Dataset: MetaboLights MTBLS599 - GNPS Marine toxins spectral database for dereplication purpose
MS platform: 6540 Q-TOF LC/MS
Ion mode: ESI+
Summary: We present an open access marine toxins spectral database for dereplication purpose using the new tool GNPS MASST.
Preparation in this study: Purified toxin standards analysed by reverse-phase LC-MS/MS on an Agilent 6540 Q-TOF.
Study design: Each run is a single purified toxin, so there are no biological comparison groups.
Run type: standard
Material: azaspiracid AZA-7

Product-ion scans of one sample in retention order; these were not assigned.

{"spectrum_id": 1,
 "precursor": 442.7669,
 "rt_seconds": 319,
 "ions": [[62.928,100],[64.927,36],[67.054,45],[69.070,28],[70.065,34],[71.085,26],[77.038,46],[79.053,25],[81.069,24],[87.043,25],[89.059,89],[91.054,28],[105.069,25],[133.085,25]]}

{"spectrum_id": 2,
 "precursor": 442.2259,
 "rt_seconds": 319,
 "ions": [[62.923,100],[64.921,44],[65.032,28],[67.048,43],[69.063,25],[70.058,37],[71.078,32],[77.031,54],[79.047,28],[81.062,32],[87.036,27],[89.051,86],[91.045,38],[95.076,26]]}

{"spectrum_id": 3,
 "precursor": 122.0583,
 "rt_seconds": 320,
 "ions": [[62.928,100],[64.927,45],[65.038,27],[67.054,39],[69.069,33],[70.065,36],[71.085,23],[77.038,41],[79.054,30],[81.069,47],[87.044,28],[89.059,90],[91.054,39],[95.084,26]]}

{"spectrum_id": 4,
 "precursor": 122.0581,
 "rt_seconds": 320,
 "ions": [[62.928,100],[64.927,40],[65.038,40],[67.054,45],[69.069,35],[70.065,40],[71.085,26],[77.038,42],[79.054,23],[81.069,46],[87.043,26],[89.059,86],[91.054,43],[95.085,29]]}

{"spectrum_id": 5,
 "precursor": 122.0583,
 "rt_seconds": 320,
 "ions": [[62.928,100],[64.927,41],[65.038,43],[67.054,52],[69.069,41],[70.064,32],[71.085,25],[77.038,46],[79.054,29],[81.069,44],[89.059,89],[91.054,41],[95.084,30],[107.085,21]]}

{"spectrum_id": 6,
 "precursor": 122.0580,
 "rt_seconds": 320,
 "ions": [[62.928,100],[64.927,35],[65.038,26],[67.054,41],[69.069,28],[70.065,28],[71.085,25],[73.028,24],[77.038,46],[79.053,23],[81.069,28],[87.043,23],[89.059,71],[91.054,36]]}

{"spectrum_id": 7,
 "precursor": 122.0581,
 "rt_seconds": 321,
 "ions": [[62.928,100],[64.926,32],[65.038,45],[67.054,39],[69.069,35],[70.064,36],[71.085,32],[73.028,23],[77.038,58],[79.054,33],[81.069,41],[89.059,75],[91.053,37],[95.086,22]]}

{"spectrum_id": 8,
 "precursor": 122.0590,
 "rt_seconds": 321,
 "ions": [[62.928,100],[64.927,49],[65.038,28],[67.053,38],[69.069,32],[70.065,40],[71.085,23],[77.038,44],[79.054,28],[81.069,27],[89.059,89],[91.053,40],[95.084,27],[105.068,19]]}

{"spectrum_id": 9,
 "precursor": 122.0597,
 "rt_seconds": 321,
 "ions": [[62.929,100],[64.927,41],[65.038,27],[67.054,40],[69.069,36],[70.065,39],[77.038,48],[79.054,27],[81.069,38],[87.044,26],[89.059,84],[91.054,42],[93.069,29],[95.085,26]]}

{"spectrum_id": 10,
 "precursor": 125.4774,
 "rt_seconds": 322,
 "ions": [[62.928,100],[64.927,43],[65.038,26],[67.054,56],[69.070,29],[70.064,30],[71.085,29],[77.038,39],[79.054,26],[81.069,41],[87.043,27],[89.059,81],[91.053,43],[95.085,32]]}

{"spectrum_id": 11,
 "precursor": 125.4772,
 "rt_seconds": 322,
 "ions": [[62.928,100],[64.927,40],[65.038,24],[67.054,43],[69.069,29],[70.064,39],[71.085,22],[73.028,22],[77.038,29],[79.054,37],[81.069,38],[87.044,25],[89.059,78],[91.054,31]]}

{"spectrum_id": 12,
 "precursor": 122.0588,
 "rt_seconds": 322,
 "ions": [[62.928,100],[64.927,40],[65.038,25],[67.054,50],[69.070,38],[70.065,38],[73.027,21],[77.038,39],[79.054,43],[81.069,42],[87.043,25],[89.059,81],[91.053,30],[95.085,27]]}

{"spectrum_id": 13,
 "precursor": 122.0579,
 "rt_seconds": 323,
 "ions": [[62.928,100],[64.927,42],[65.038,23],[67.054,74],[69.070,46],[70.065,37],[73.028,27],[77.038,52],[79.054,37],[81.069,52],[87.044,26],[89.059,80],[91.053,43],[95.084,35]]}

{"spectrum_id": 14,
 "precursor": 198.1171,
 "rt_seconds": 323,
 "ions": [[62.922,100],[64.920,36],[67.047,75],[69.063,54],[70.058,35],[71.078,23],[73.021,24],[77.031,48],[79.046,40],[81.061,59],[87.035,21],[89.051,82],[91.045,43],[95.076,32]]}

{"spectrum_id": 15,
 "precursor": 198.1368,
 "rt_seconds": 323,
 "ions": [[62.928,99],[64.927,40],[65.038,24],[67.054,96],[69.069,58],[70.065,34],[77.038,55],[79.054,44],[81.069,65],[89.059,100],[91.054,44],[93.069,26],[95.085,47],[105.068,28]]}

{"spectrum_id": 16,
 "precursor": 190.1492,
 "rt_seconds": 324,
 "ions": [[62.929,100],[64.927,38],[67.053,81],[69.069,54],[70.065,33],[71.085,24],[77.038,52],[79.054,47],[81.069,63],[87.043,23],[89.059,72],[91.053,52],[93.068,25],[95.084,41]]}

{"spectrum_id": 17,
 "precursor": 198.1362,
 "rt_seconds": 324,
 "ions": [[62.929,100],[64.927,40],[65.037,30],[67.054,79],[69.069,54],[70.065,43],[71.086,28],[77.038,50],[79.054,30],[81.070,79],[89.059,68],[91.054,38],[95.085,36],[105.068,25]]}

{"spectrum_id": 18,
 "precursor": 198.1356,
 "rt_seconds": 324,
 "ions": [[62.929,100],[64.926,36],[67.054,82],[69.069,49],[70.065,32],[71.085,23],[77.038,33],[79.053,41],[81.069,60],[87.043,25],[89.059,72],[91.054,42],[93.069,26],[95.085,41]]}

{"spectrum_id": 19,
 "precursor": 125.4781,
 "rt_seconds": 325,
 "ions": [[62.929,100],[64.926,44],[65.038,27],[67.054,77],[69.069,53],[70.065,37],[71.049,28],[77.038,51],[79.054,52],[81.069,62],[89.059,91],[91.053,38],[93.069,28],[95.085,41]]}

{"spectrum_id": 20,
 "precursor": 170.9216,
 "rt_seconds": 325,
 "ions": [[62.929,100],[64.926,40],[65.038,22],[67.053,60],[69.069,40],[70.065,29],[71.085,24],[77.038,40],[79.053,39],[81.069,38],[89.060,86],[91.053,39],[95.085,35],[133.085,23]]}

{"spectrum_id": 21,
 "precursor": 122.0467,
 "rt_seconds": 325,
 "ions": [[62.922,100],[64.920,34],[67.047,55],[69.063,41],[70.058,30],[71.078,22],[73.020,18],[77.030,30],[79.046,26],[81.061,36],[87.035,21],[89.050,67],[91.045,41],[95.076,24]]}

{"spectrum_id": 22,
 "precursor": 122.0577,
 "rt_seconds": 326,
 "ions": [[62.928,100],[64.927,34],[65.038,24],[67.054,41],[69.069,26],[70.065,35],[73.028,19],[77.038,47],[79.054,33],[81.069,36],[89.060,94],[91.054,36],[93.069,19],[95.085,27]]}

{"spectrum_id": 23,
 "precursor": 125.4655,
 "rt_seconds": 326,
 "ions": [[62.923,100],[64.921,42],[67.048,34],[69.063,40],[70.058,36],[71.079,29],[73.021,29],[77.031,36],[79.047,31],[81.062,38],[87.036,25],[89.051,80],[91.045,41],[95.076,30]]}

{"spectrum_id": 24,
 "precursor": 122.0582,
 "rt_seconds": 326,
 "ions": [[62.928,100],[64.926,39],[65.038,25],[67.053,57],[69.070,43],[70.065,39],[71.086,26],[77.038,51],[79.054,24],[81.069,38],[87.043,24],[89.059,88],[91.054,39],[93.069,30]]}

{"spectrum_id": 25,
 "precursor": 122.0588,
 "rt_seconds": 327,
 "ions": [[62.929,100],[64.927,51],[67.054,40],[69.069,35],[70.065,31],[71.085,22],[73.028,23],[77.038,36],[79.054,30],[81.069,24],[87.044,26],[89.059,71],[91.054,37],[95.084,28]]}

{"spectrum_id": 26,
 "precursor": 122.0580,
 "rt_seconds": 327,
 "ions": [[62.928,100],[64.927,41],[67.054,53],[69.070,36],[70.065,25],[71.085,23],[73.028,25],[77.038,27],[79.054,35],[81.069,35],[87.044,25],[89.059,83],[91.054,41],[95.085,25]]}

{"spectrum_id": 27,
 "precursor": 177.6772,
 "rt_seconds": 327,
 "ions": [[62.928,100],[64.927,44],[67.054,54],[69.069,31],[70.065,38],[71.085,24],[77.038,40],[79.054,26],[81.069,32],[87.044,28],[89.059,82],[91.054,43],[95.085,27],[133.086,24]]}

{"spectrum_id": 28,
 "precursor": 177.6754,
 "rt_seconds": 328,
 "ions": [[62.929,100],[64.927,40],[67.054,48],[69.070,29],[70.064,36],[71.085,21],[77.038,40],[79.054,33],[81.069,34],[87.043,29],[89.059,93],[91.053,38],[95.084,23],[133.085,21]]}

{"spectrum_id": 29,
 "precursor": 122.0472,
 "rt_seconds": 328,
 "ions": [[62.923,100],[64.921,45],[67.048,36],[69.063,35],[70.059,36],[71.079,35],[73.021,26],[73.058,24],[77.031,39],[79.047,31],[81.061,27],[87.036,25],[89.052,92],[91.046,36]]}

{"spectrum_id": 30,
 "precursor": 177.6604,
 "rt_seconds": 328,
 "ions": [[62.923,100],[64.921,51],[67.048,46],[69.064,32],[70.059,33],[71.079,29],[77.030,41],[79.046,28],[81.061,34],[87.035,24],[89.051,93],[91.045,41],[95.076,29],[105.059,25]]}
